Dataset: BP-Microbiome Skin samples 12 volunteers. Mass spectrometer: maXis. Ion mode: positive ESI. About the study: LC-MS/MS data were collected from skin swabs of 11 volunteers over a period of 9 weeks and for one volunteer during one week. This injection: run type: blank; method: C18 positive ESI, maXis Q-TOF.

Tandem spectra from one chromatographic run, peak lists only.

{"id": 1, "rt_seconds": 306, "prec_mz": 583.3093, "data": [[123.0829, 19], [169.0833, 19], [185.1354, 20], [223.1551, 19], [275.1643, 19], [284.2069, 18], [294.1317, 20], [415.2144, 23], [443.1791, 18], [583.3111, 100]]}

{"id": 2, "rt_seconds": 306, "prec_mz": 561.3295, "data": [[125.0955, 65], [129.0908, 60], [213.1100, 83], [227.1277, 97], [245.1359, 48], [337.1164, 44], [369.2284, 53], [401.2108, 100], [527.3146, 45], [543.3176, 74]]}

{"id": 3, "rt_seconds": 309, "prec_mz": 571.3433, "data": [[123.0365, 58], [239.1656, 56], [271.0674, 60], [293.2288, 58], [419.2465, 64], [521.3649, 59], [538.2951, 54], [555.3099, 64], [569.3136, 75], [569.3766, 100]]}

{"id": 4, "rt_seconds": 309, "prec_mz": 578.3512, "data": [[97.1030, 90], [197.1333, 96], [199.1018, 100], [267.2158, 85], [274.9927, 88], [335.1883, 81], [361.0851, 81], [367.2535, 93], [386.2324, 84], [393.7503, 93]]}

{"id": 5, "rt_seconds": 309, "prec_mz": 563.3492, "data": [[107.0851, 31], [125.0976, 24], [147.1030, 33], [248.1300, 28], [314.0658, 24], [381.2478, 36], [412.2746, 29], [520.2126, 25], [561.3284, 44], [563.3560, 100]]}

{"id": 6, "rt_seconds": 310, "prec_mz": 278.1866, "data": [[107.0871, 42], [121.1037, 42], [124.0862, 62], [125.0624, 66], [209.1167, 59], [215.0311, 33], [217.0765, 42], [259.1342, 39], [261.1253, 43], [278.1832, 100]]}

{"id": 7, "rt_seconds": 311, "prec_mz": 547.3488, "data": [[165.1386, 56], [167.0344, 65], [170.9833, 62], [317.2020, 77], [359.2440, 100], [371.2492, 62], [388.2446, 57], [526.9858, 60], [537.0044, 59], [537.8247, 64]]}

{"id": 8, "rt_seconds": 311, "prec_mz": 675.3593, "data": [[189.1110, 55], [215.1097, 59], [277.2290, 61], [375.0702, 68], [411.3305, 54], [487.2571, 100], [609.3341, 54], [639.3340, 66], [639.4668, 54], [671.3573, 64]]}

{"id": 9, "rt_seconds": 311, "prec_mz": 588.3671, "data": [[227.1240, 73], [231.1786, 31], [293.2118, 28], [397.2243, 30], [401.2122, 61], [402.2213, 31], [416.2413, 35], [553.3613, 39], [571.3149, 100], [572.3247, 33]]}

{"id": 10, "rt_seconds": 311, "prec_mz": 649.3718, "data": [[101.0704, 89], [237.0888, 87], [269.1756, 94], [388.1608, 99], [416.2641, 94], [441.2350, 87], [447.2729, 91], [462.1388, 89], [478.2776, 100], [591.9752, 97]]}

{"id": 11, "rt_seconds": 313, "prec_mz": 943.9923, "data": [[177.0560, 66], [233.1051, 75], [358.1974, 70], [451.5041, 100], [453.3054, 65], [464.1027, 72], [495.2419, 67], [589.3520, 92], [806.7114, 66], [942.3767, 75]]}

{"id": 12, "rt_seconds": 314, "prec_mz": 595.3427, "data": [[119.0865, 46], [166.0290, 64], [195.0984, 42], [251.1046, 44], [291.0749, 41], [295.2172, 42], [361.1082, 44], [581.3589, 44], [593.3322, 100], [595.3365, 71]]}

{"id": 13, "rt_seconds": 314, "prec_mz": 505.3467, "data": [[99.0798, 49], [139.0806, 44], [241.1252, 40], [254.1537, 40], [324.1691, 39], [346.1630, 38], [389.2353, 43], [454.3518, 39], [498.2375, 42], [505.3501, 100]]}

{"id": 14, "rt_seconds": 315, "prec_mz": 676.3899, "data": [[194.1166, 59], [259.1695, 65], [306.2239, 68], [351.1963, 64], [353.0689, 61], [361.1852, 66], [473.2566, 100], [638.4299, 61], [650.2073, 61], [657.4271, 61]]}

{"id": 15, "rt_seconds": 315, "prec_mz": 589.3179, "data": [[191.1065, 65], [221.1373, 83], [227.1245, 100], [233.1567, 63], [322.1925, 87], [392.2135, 84], [403.2599, 65], [439.1914, 74], [555.4257, 66], [573.3718, 70]]}

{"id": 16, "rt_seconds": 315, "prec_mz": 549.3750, "data": [[113.0959, 62], [177.1097, 64], [275.1379, 68], [325.2076, 79], [337.1055, 60], [471.4808, 58], [498.4989, 71], [511.3246, 86], [547.3668, 100], [549.3724, 79]]}

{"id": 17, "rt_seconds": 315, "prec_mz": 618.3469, "data": [[171.1039, 43], [189.1138, 41], [225.1194, 41], [227.1263, 100], [397.2203, 51], [413.2307, 80], [583.3073, 65], [584.3167, 52], [601.3668, 44], [602.3592, 46]]}

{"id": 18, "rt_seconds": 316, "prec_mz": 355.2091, "data": [[135.1188, 42], [137.0552, 37], [223.1283, 47], [237.1041, 100], [254.1217, 38], [277.2191, 37], [293.1846, 45], [335.1837, 47], [345.1868, 38], [355.2080, 95]]}

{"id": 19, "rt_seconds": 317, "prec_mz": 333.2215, "data": [[91.0569, 64], [105.0316, 59], [126.8495, 58], [149.0600, 77], [151.0716, 67], [228.1269, 62], [247.1508, 65], [267.0566, 58], [279.2319, 100], [283.0952, 52]]}

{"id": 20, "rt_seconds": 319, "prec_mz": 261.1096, "data": [[97.9866, 62], [129.0895, 76], [151.1109, 72], [159.0821, 66], [185.0193, 66], [225.1464, 38], [226.0870, 83], [244.0357, 63], [251.0825, 100], [258.7443, 34]]}

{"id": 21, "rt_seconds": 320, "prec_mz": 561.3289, "data": [[128.1201, 70], [129.0918, 85], [177.1178, 67], [185.0788, 64], [251.1455, 64], [278.2299, 81], [281.1889, 67], [355.2204, 100], [517.3064, 66], [543.3094, 72]]}

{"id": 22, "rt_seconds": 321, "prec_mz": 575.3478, "data": [[125.0988, 40], [189.1129, 50], [227.1295, 100], [241.1931, 37], [253.0993, 40], [255.1656, 38], [321.2122, 39], [520.3488, 53], [537.3392, 52], [575.3516, 58]]}

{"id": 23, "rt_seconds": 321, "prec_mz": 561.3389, "data": [[171.1057, 61], [173.0511, 62], [181.1272, 67], [203.1490, 79], [293.2165, 67], [305.1813, 63], [451.9776, 62], [522.8053, 73], [554.2320, 67], [561.3370, 100]]}

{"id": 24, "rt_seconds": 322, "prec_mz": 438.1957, "data": [[95.0860, 20], [143.1111, 20], [197.1221, 22], [307.1672, 21], [315.1588, 29], [376.1721, 24], [401.1376, 21], [428.7678, 23], [431.2246, 21], [438.1973, 100]]}

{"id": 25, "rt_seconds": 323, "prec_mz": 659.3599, "data": [[116.8602, 45], [140.1492, 47], [181.1190, 49], [209.1081, 46], [261.0450, 43], [276.1544, 55], [343.8474, 46], [475.1722, 58], [657.2513, 100], [659.3542, 57]]}

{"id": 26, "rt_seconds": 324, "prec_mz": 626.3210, "data": [[189.1139, 22], [198.1507, 27], [205.0774, 21], [206.1149, 22], [224.1362, 23], [233.0809, 24], [389.1958, 25], [414.7043, 21], [598.2802, 24], [626.3163, 100]]}

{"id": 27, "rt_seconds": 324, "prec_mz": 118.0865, "data": [[75.8730, 38], [118.0863, 100]]}

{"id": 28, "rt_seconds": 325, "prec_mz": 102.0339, "data": [[88.0247, 67], [97.0267, 100], [100.0299, 47]]}

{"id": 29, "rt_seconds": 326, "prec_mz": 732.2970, "data": [[91.0531, 20], [137.0609, 39], [177.0537, 100], [178.0607, 39], [191.9843, 22], [247.0556, 29], [254.0648, 20], [347.1769, 21], [413.2886, 22], [730.4214, 21]]}

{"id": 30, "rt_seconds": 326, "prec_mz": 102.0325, "data": [[84.9557, 31], [88.0230, 100], [97.0286, 33]]}

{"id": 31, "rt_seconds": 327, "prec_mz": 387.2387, "data": [[132.0675, 41], [163.1140, 37], [189.1111, 100], [215.1711, 37], [294.2204, 42], [299.0755, 39], [300.8418, 42], [366.9757, 47], [369.2226, 41], [387.2440, 43]]}

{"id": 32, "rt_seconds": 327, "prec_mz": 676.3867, "data": [[193.1070, 48], [195.0983, 50], [248.1582, 48], [318.1376, 51], [333.2042, 97], [335.2202, 100], [405.0692, 51], [453.2618, 64], [468.2834, 53], [588.3198, 49]]}

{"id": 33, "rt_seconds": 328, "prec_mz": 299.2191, "data": [[97.0991, 31], [101.0944, 32], [127.1162, 42], [135.1027, 36], [153.0229, 29], [153.1213, 28], [234.1565, 41], [263.1958, 56], [277.0836, 30], [281.2128, 100]]}

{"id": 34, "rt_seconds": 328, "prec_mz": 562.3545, "data": [[163.0708, 65], [194.1083, 76], [251.1328, 78], [315.1273, 66], [319.0140, 96], [382.1840, 64], [444.3057, 66], [502.2700, 65], [507.3574, 71], [559.3291, 100]]}

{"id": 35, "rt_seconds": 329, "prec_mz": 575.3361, "data": [[193.1362, 50], [227.1278, 100], [245.1361, 49], [279.1756, 42], [314.2456, 42], [371.1920, 43], [383.1990, 42], [401.2931, 46], [413.1996, 57], [573.3093, 58]]}

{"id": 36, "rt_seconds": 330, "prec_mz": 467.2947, "data": [[127.0781, 75], [127.1094, 94], [191.1038, 66], [207.0664, 100], [247.0915, 88], [273.1400, 73], [300.0802, 84], [315.1978, 79], [407.2808, 65], [465.3047, 75]]}

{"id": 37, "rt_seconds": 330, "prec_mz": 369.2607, "data": [[99.0818, 44], [125.0981, 41], [139.1110, 46], [159.0996, 37], [203.1489, 37], [256.0873, 51], [312.1559, 41], [342.1099, 33], [359.2028, 54], [369.2612, 100]]}

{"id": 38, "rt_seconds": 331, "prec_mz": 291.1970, "data": [[123.1182, 49], [186.1322, 57], [192.0394, 55], [199.0584, 50], [206.0892, 61], [235.2072, 68], [246.1737, 56], [263.0810, 60], [274.1793, 41], [291.1935, 100]]}

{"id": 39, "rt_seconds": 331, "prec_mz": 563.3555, "data": [[97.0639, 57], [125.0959, 53], [211.1860, 55], [227.1289, 62], [235.1431, 56], [254.9909, 53], [347.2177, 67], [360.2208, 57], [561.3470, 61], [563.3511, 100]]}

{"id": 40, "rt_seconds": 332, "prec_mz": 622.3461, "data": [[136.9645, 72], [170.1216, 99], [214.1198, 71], [227.1283, 71], [280.1844, 73], [317.1704, 73], [338.1014, 75], [347.2178, 86], [452.2735, 100], [619.3253, 71]]}

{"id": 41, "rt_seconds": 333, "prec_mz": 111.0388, "data": [[88.0228, 94], [96.0092, 100], [97.0269, 100], [99.0106, 93], [107.0214, 74], [108.0191, 86]]}

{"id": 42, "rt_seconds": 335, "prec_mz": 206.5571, "data": [[97.0874, 19], [105.0331, 100], [106.0356, 16], [109.0671, 14], [160.9953, 26], [161.9913, 11], [178.9985, 12], [195.0492, 29], [197.0134, 25], [204.0539, 32]]}

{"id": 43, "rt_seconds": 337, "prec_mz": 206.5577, "data": [[105.0333, 100], [106.0344, 19], [149.0990, 14], [179.0101, 18], [179.0357, 19], [195.0487, 87], [195.1289, 16], [195.1483, 21], [197.0130, 34], [204.0593, 19]]}

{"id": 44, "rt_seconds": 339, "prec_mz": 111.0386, "data": [[87.0037, 50], [90.5247, 46], [96.0072, 70], [98.5099, 100], [99.5290, 46], [99.5453, 24], [107.5176, 61]]}

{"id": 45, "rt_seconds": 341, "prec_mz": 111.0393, "data": [[77.9968, 42], [87.0018, 50], [88.0209, 100], [91.0247, 50], [107.0234, 10]]}

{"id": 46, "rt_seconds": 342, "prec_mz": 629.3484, "data": [[109.0982, 39], [137.1368, 100], [187.1426, 43], [249.0642, 44], [265.1371, 41], [267.1608, 45], [368.1573, 46], [415.2299, 48], [423.2658, 39], [436.2055, 45]]}

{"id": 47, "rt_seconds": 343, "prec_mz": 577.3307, "data": [[123.1117, 92], [200.0949, 85], [237.0433, 92], [262.8665, 79], [348.1781, 77], [393.2422, 87], [472.7469, 78], [522.3648, 100], [575.7979, 78], [577.3297, 90]]}

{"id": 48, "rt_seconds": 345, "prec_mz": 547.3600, "data": [[199.0614, 64], [374.1513, 66], [374.2128, 60], [381.2290, 77], [386.2526, 60], [429.2543, 100], [505.3136, 61], [509.3584, 66], [545.2988, 75], [545.3431, 90]]}

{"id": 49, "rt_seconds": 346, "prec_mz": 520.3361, "data": [[80.9743, 47], [141.1300, 48], [184.0732, 52], [193.1153, 46], [279.1558, 64], [299.1238, 72], [315.2157, 50], [485.2902, 63], [492.2562, 48], [520.3317, 100]]}

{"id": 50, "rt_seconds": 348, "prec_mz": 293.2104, "data": [[82.9377, 18], [95.0493, 17], [109.0629, 20], [125.1070, 22], [149.0941, 18], [150.1008, 21], [151.1107, 20], [223.1327, 19], [275.2402, 17], [293.2101, 100]]}

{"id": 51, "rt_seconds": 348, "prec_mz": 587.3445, "data": [[105.0704, 56], [107.0892, 55], [127.1184, 59], [227.1246, 100], [271.1494, 48], [309.2090, 49], [351.2076, 48], [385.2527, 53], [550.1584, 54], [587.3407, 73]]}

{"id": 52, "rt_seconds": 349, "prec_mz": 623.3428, "data": [[169.1041, 65], [199.0051, 63], [209.0852, 65], [245.0988, 74], [277.1399, 100], [331.2331, 71], [361.1836, 63], [385.2682, 70], [471.2737, 74], [621.3777, 66]]}

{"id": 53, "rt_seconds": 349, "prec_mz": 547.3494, "data": [[107.0851, 38], [119.0843, 38], [165.1081, 42], [175.1127, 42], [255.1941, 41], [359.6777, 37], [515.3140, 40], [545.2978, 47], [545.3424, 78], [547.3525, 100]]}

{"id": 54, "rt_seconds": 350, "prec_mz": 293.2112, "data": [[128.1134, 31], [129.0670, 28], [151.1140, 51], [177.1231, 27], [193.1293, 28], [212.0653, 35], [271.1497, 32], [275.1547, 30], [284.1302, 32], [293.2091, 100]]}

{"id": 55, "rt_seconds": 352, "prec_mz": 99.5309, "data": [[97.0306, 100]]}

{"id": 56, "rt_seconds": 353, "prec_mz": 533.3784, "data": [[137.0949, 40], [229.1462, 41], [265.1890, 40], [315.1734, 47], [318.2194, 38], [339.2188, 39], [344.2350, 45], [404.7455, 41], [531.3693, 59], [533.3786, 100]]}

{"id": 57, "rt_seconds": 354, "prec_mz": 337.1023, "data": [[145.1039, 29], [163.0684, 23], [177.1389, 24], [182.0058, 33], [185.0923, 29], [192.1745, 28], [261.0421, 36], [317.2554, 23], [335.2359, 24], [337.1054, 100]]}

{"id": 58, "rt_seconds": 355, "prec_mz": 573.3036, "data": [[114.0940, 13], [302.9386, 14], [313.2729, 100], [314.2726, 37], [353.2262, 13], [393.2306, 14], [433.2380, 18], [537.2979, 17], [553.0020, 17], [555.2855, 39]]}

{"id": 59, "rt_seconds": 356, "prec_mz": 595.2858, "data": [[151.1329, 23], [241.1376, 20], [241.1954, 21], [281.1890, 21], [313.2684, 27], [401.3173, 24], [467.3422, 23], [533.2802, 25], [579.2973, 21], [595.2832, 100]]}

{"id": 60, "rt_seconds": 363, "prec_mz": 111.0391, "data": [[88.0248, 100], [96.0092, 53], [96.0969, 68], [98.0162, 25], [99.0155, 94], [99.0324, 29], [105.0155, 87], [106.8631, 32]]}

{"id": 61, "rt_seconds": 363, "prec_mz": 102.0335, "data": [[79.0192, 80], [88.0249, 74], [97.0274, 100]]}

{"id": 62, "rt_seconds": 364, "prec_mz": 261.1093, "data": [[112.9544, 14], [114.9129, 13], [169.0861, 30], [222.0016, 10], [233.0901, 40], [236.9606, 25], [242.0058, 37], [259.1185, 33], [261.1080, 100]]}

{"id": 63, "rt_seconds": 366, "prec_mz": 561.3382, "data": [[109.0691, 90], [111.0462, 76], [207.1094, 77], [227.1302, 100], [273.1664, 83], [294.1694, 76], [296.2426, 86], [394.2400, 76], [396.3783, 83], [403.2070, 75]]}

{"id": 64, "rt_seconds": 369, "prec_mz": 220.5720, "data": [[105.0320, 100], [160.9943, 81], [182.9806, 23], [192.0256, 33], [196.8767, 41], [197.0078, 40], [200.1257, 36], [209.0645, 35], [215.0227, 71], [218.0707, 26]]}

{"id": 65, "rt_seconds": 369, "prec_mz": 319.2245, "data": [[91.0531, 38], [174.1276, 32], [236.1624, 40], [252.2145, 47], [257.2338, 47], [266.1836, 43], [319.2226, 100]]}

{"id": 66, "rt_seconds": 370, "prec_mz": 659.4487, "data": [[137.1343, 56], [227.1042, 43], [365.1445, 75], [435.3402, 45], [575.3250, 48], [605.4222, 52], [623.4331, 94], [624.4343, 71], [631.8638, 43], [641.4360, 100]]}

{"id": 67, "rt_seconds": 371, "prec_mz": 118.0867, "data": [[107.9157, 20], [111.8562, 20], [118.0879, 100]]}

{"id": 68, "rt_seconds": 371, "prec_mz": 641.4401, "data": [[147.1223, 37], [192.1026, 39], [205.0858, 39], [249.1644, 36], [292.2289, 35], [478.5038, 35], [483.2730, 38], [497.3145, 38], [623.4397, 100], [639.4052, 36]]}

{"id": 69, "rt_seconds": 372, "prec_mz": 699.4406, "data": [[124.0797, 10], [155.1451, 9], [173.1244, 10], [275.1777, 10], [309.2057, 8], [369.2339, 9], [640.2802, 8], [697.4112, 10], [697.4979, 8], [699.4459, 100]]}

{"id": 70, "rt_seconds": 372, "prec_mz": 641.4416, "data": [[137.1338, 83], [193.9201, 50], [230.1614, 51], [335.2411, 48], [486.2585, 52], [539.1539, 46], [605.4182, 85], [606.4115, 57], [623.4249, 100], [641.4497, 72]]}

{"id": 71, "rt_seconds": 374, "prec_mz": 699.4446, "data": [[187.1236, 67], [214.1402, 55], [219.0965, 53], [295.1284, 58], [321.1838, 54], [328.0570, 56], [396.2399, 55], [409.2010, 62], [507.3040, 55], [699.4384, 100]]}

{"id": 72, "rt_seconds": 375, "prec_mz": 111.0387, "data": [[88.0209, 100], [96.0091, 98], [99.0149, 88]]}

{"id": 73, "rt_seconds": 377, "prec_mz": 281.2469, "data": [[97.0995, 53], [109.1034, 85], [113.0980, 52], [122.1033, 51], [129.0848, 66], [133.1000, 57], [152.1216, 70], [169.1208, 77], [246.2328, 54], [263.2404, 100]]}

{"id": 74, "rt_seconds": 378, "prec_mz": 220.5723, "data": [[90.9791, 17], [105.0356, 67], [106.0549, 22], [108.9715, 15], [163.0749, 22], [175.0100, 21], [179.0050, 15], [197.0132, 22], [215.0221, 100], [218.0697, 48]]}

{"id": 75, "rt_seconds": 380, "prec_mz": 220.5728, "data": [[105.0317, 100], [106.0389, 24], [107.0375, 25], [160.9885, 24], [163.0686, 24], [179.0037, 46], [209.0622, 41], [210.0697, 26], [215.0219, 49], [218.0667, 28]]}

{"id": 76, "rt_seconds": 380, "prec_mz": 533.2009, "data": [[151.1134, 25], [163.0762, 51], [197.1337, 26], [204.0740, 27], [357.2355, 24], [362.1269, 100], [363.1285, 38], [399.1129, 26], [530.4152, 28], [531.3614, 45]]}

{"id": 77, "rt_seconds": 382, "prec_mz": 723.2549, "data": [[90.9811, 14], [143.1084, 16], [365.1435, 15], [378.2809, 14], [381.1109, 100], [382.1100, 27], [471.3087, 15], [596.8277, 14], [616.3973, 15], [646.0631, 14]]}

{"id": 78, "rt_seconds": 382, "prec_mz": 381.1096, "data": [[80.9457, 34], [97.1012, 36], [209.0969, 33], [261.0743, 38], [263.0825, 38], [301.2215, 37], [332.9215, 34], [335.2142, 34], [344.2277, 36], [381.1094, 100]]}

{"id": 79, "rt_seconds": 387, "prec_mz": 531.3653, "data": [[151.1499, 38], [174.1171, 39], [219.1141, 39], [235.2042, 41], [245.1355, 100], [263.1179, 45], [313.0980, 47], [481.3485, 39], [529.3073, 41], [529.3546, 45]]}

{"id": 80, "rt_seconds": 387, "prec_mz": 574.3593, "data": [[109.1003, 100], [136.0796, 44], [189.1169, 44], [296.1948, 43], [323.2642, 51], [365.1350, 46], [377.1448, 45], [443.1962, 48], [557.3390, 58], [563.8394, 49]]}

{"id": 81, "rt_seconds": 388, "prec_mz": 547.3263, "data": [[268.3091, 100], [288.9286, 88], [319.2700, 79], [357.2466, 87], [363.2307, 94], [365.1338, 78], [441.1187, 82], [467.3465, 69], [493.3994, 68], [544.2900, 92]]}

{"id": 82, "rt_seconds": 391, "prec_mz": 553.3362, "data": [[146.8212, 45], [267.1933, 47], [280.1697, 48], [291.1910, 81], [299.1031, 59], [343.2434, 67], [479.3263, 46], [507.3127, 48], [520.3445, 58], [535.3282, 100]]}

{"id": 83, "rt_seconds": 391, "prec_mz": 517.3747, "data": [[171.0615, 52], [171.1031, 100], [224.1333, 64], [227.1278, 86], [281.1288, 66], [344.2274, 50], [441.1352, 56], [483.3694, 62], [496.1805, 54], [507.9980, 52]]}

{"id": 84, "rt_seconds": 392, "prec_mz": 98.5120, "data": [[98.5127, 100], [98.6252, 23], [98.9137, 15], [99.0106, 48]]}

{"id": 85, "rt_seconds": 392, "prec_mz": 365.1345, "data": [[109.0982, 20], [133.0862, 21], [191.1479, 25], [245.2275, 21], [266.1967, 22], [267.1544, 21], [279.1425, 32], [295.1693, 29], [322.2000, 25], [365.1394, 100]]}

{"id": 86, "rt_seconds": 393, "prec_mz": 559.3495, "data": [[189.1091, 43], [219.7503, 38], [227.1272, 100], [242.1265, 38], [261.1353, 41], [371.2435, 54], [397.2212, 74], [411.1377, 40], [415.2356, 79], [541.3354, 67]]}

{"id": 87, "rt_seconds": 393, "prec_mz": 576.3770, "data": [[127.1114, 31], [171.1012, 30], [189.1207, 36], [205.1259, 31], [227.1280, 46], [227.1319, 56], [371.2399, 100], [397.2261, 66], [415.2373, 58], [541.3364, 47]]}

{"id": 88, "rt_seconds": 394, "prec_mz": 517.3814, "data": [[119.0865, 41], [145.0968, 44], [171.1240, 46], [245.1437, 76], [311.2518, 45], [339.2664, 55], [438.1760, 58], [486.1754, 48], [508.8456, 45], [517.3820, 100]]}

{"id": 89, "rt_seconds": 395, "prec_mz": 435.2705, "data": [[237.1718, 30], [239.2459, 21], [266.1415, 19], [309.1253, 20], [321.7719, 29], [331.2369, 21], [416.3133, 30], [418.2625, 21], [419.3325, 19], [435.2720, 100]]}

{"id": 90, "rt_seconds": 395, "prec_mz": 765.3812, "data": [[127.0714, 73], [245.1549, 87], [278.8935, 87], [361.1120, 79], [393.9007, 70], [443.2757, 70], [551.7638, 81], [611.9336, 72], [635.3149, 100], [763.4236, 78]]}

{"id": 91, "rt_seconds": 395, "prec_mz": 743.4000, "data": [[117.0711, 46], [127.1185, 34], [139.0712, 35], [169.1016, 36], [184.0687, 36], [197.0247, 33], [483.3713, 100], [484.3690, 41], [501.7715, 36], [741.4969, 52]]}

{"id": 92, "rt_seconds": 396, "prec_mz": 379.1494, "data": [[325.1791, 30], [331.1282, 41], [335.1703, 31], [341.2280, 30], [341.2868, 41], [344.2163, 31], [351.8822, 33], [359.1614, 35], [377.2798, 34], [379.1530, 100]]}

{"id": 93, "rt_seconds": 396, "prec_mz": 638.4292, "data": [[161.0998, 47], [171.0745, 58], [184.0722, 100], [185.0354, 50], [211.1340, 44], [221.1847, 53], [285.2637, 41], [319.1916, 44], [342.2166, 41], [638.4267, 90]]}

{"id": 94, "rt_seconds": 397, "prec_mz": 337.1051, "data": [[123.1160, 23], [163.1420, 36], [181.8985, 30], [183.1420, 41], [261.0388, 33], [291.1290, 40], [292.1985, 23], [294.1727, 28], [318.2014, 21], [337.1037, 100]]}

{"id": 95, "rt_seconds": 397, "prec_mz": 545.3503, "data": [[121.0688, 74], [129.0939, 89], [227.1373, 63], [245.1403, 100], [259.1664, 71], [268.0355, 66], [294.2137, 70], [325.2257, 81], [369.2184, 61], [389.2821, 73]]}

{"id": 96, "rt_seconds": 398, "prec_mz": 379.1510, "data": [[194.0474, 24], [206.1835, 21], [207.0521, 20], [320.2296, 28], [345.2388, 23], [351.2597, 32], [358.1374, 26], [369.0886, 25], [377.2219, 26], [379.1487, 100]]}

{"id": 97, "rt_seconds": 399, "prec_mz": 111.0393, "data": [[79.0184, 33], [87.0018, 60], [88.0209, 34], [96.0072, 39], [97.0090, 28], [97.0286, 66], [97.0521, 43], [99.0149, 100], [100.0140, 39]]}

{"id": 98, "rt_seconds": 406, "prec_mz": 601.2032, "data": [[89.0613, 7], [163.0722, 7], [227.1246, 7], [301.1766, 7], [381.0959, 7], [382.0938, 11], [479.1680, 7], [497.5589, 6], [593.9027, 10], [601.2054, 100]]}

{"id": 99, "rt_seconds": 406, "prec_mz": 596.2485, "data": [[81.9972, 34], [105.0352, 33], [133.0857, 52], [149.0618, 100], [163.0751, 87], [193.0895, 49], [221.1135, 34], [278.6944, 33], [341.0992, 62], [596.2450, 36]]}

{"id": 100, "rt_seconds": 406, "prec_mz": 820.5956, "data": [[133.0862, 64], [171.1198, 45], [184.0741, 42], [245.2266, 50], [325.7926, 55], [671.8014, 43], [765.4980, 43], [783.2221, 42], [818.5588, 44], [820.5946, 100]]}
